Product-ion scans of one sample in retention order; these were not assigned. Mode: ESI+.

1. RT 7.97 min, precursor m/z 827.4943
437.205:1.00;
438.208:0.24;
439.214:0.10;
437.295:0.04;
373.282:0.03;
435.230:0.03;
439.318:0.03;
435.267:0.02;
303.135:0.02;
136.082:0.02;
436.386:0.02;
440.225:0.02;
440.164:0.02;
211.007:0.01;
413.278:0.01;
353.156:0.01;
433.273:0.01;
472.278:0.01

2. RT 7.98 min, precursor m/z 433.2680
119.091:1.00;
135.084:0.68;
133.070:0.63;
107.088:0.32;
433.266:0.26;
137.064:0.23;
375.263:0.22;
145.105:0.21;
120.094:0.19;
225.171:0.18;
333.252:0.17;
111.048:0.17;
134.075:0.16;
173.137:0.16;
147.123:0.16;
395.307:0.15;
109.103:0.15;
161.135:0.15

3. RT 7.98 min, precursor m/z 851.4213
437.206:1.00;
438.209:0.22;
439.211:0.11;
437.299:0.10;
439.313:0.06;
435.279:0.06;
457.345:0.04;
436.281:0.04;
413.275:0.03;
371.266:0.03;
438.044:0.02;
373.282:0.02;
438.279:0.02;
463.278:0.02;
463.246:0.02;
440.311:0.02;
459.345:0.02;
459.270:0.02

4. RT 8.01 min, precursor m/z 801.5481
411.262:1.00;
413.277:0.64;
412.265:0.32;
437.204:0.15;
414.280:0.13;
410.192:0.08;
409.186:0.08;
429.272:0.06;
415.288:0.04;
391.290:0.04;
391.256:0.03;
438.203:0.03;
432.300:0.03;
309.263:0.02;
455.325:0.02;
415.229:0.02;
416.212:0.02;
489.184:0.02

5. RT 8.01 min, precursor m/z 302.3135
302.313:1.00;
284.301:0.19;
285.307:0.09;
201.168:0.04;
119.088:0.04;
241.209:0.04;
138.174:0.04;
106.090:0.04;
172.088:0.04;
151.065:0.04;
197.104:0.04;
121.002:0.04;
217.088:0.04;
259.293:0.04;
251.129:0.04;
283.963:0.04;
143.094:0.03;
207.076:0.03

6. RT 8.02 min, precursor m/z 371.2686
268.271:1.00;
147.123:0.21;
145.106:0.18;
269.271:0.18;
119.091:0.17;
149.136:0.15;
161.143:0.14;
199.157:0.13;
355.269:0.13;
185.141:0.12;
201.173:0.10;
131.088:0.10;
325.261:0.09;
211.215:0.08;
197.137:0.08;
159.119:0.08;
353.252:0.08;
229.161:0.08

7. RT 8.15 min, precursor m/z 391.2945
145.105:1.00;
309.265:0.70;
355.275:0.48;
147.121:0.35;
159.120:0.27;
213.169:0.25;
201.168:0.24;
325.262:0.20;
161.138:0.19;
199.153:0.17;
105.072:0.17;
319.250:0.17;
149.136:0.16;
310.267:0.15;
337.260:0.15;
227.149:0.15;
133.105:0.15;
185.136:0.14

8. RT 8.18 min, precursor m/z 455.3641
191.184:1.00;
189.169:0.57;
201.167:0.45;
203.184:0.42;
413.276:0.33;
187.152:0.33;
145.106:0.32;
175.151:0.29;
192.191:0.29;
219.181:0.28;
121.104:0.27;
107.088:0.27;
161.136:0.27;
149.136:0.27;
119.091:0.24;
109.105:0.23;
199.153:0.23;
133.105:0.23

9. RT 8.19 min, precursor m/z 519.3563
141.071:1.00;
519.357:0.93;
417.322:0.20;
517.399:0.12;
142.079:0.12;
517.365:0.09;
103.044:0.07;
517.345:0.07;
459.330:0.07;
192.069:0.06;
418.325:0.06;
171.122:0.05;
238.039:0.05;
467.280:0.05;
133.072:0.05;
427.232:0.05;
460.337:0.05;
323.232:0.04

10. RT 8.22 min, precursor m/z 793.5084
437.205:1.00;
438.209:0.33;
379.291:0.29;
380.296:0.08;
439.211:0.05;
381.299:0.04;
377.280:0.04;
378.279:0.03;
155.073:0.02;
375.264:0.02;
173.087:0.02;
395.245:0.02;
346.204:0.02;
328.322:0.01;
434.717:0.01;
413.752:0.01;
295.144:0.01;
440.037:0.01

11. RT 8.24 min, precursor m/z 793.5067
437.205:1.00;
438.208:0.35;
379.293:0.21;
439.211:0.07;
380.295:0.05;
377.277:0.03;
437.287:0.03;
378.279:0.02;
577.288:0.02;
327.181:0.02;
203.127:0.01;
517.851:0.01;
606.324:0.01;
383.190:0.01;
793.504:0.01;
155.075:0.01;
280.143:0.01;
398.165:0.01

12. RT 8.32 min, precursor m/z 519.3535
141.070:1.00;
519.350:0.67;
517.187:0.31;
517.391:0.25;
189.132:0.20;
417.325:0.19;
244.079:0.18;
142.074:0.15;
264.268:0.12;
418.351:0.11;
153.038:0.10;
418.318:0.10;
270.849:0.10;
293.194:0.10;
311.679:0.10;
385.247:0.10;
460.330:0.10;
517.362:0.10

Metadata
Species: Homo sapiens
Mass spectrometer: maXis
Study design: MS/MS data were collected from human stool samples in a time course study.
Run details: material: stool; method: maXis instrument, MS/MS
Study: Human Stool Study from Human Stool
Repository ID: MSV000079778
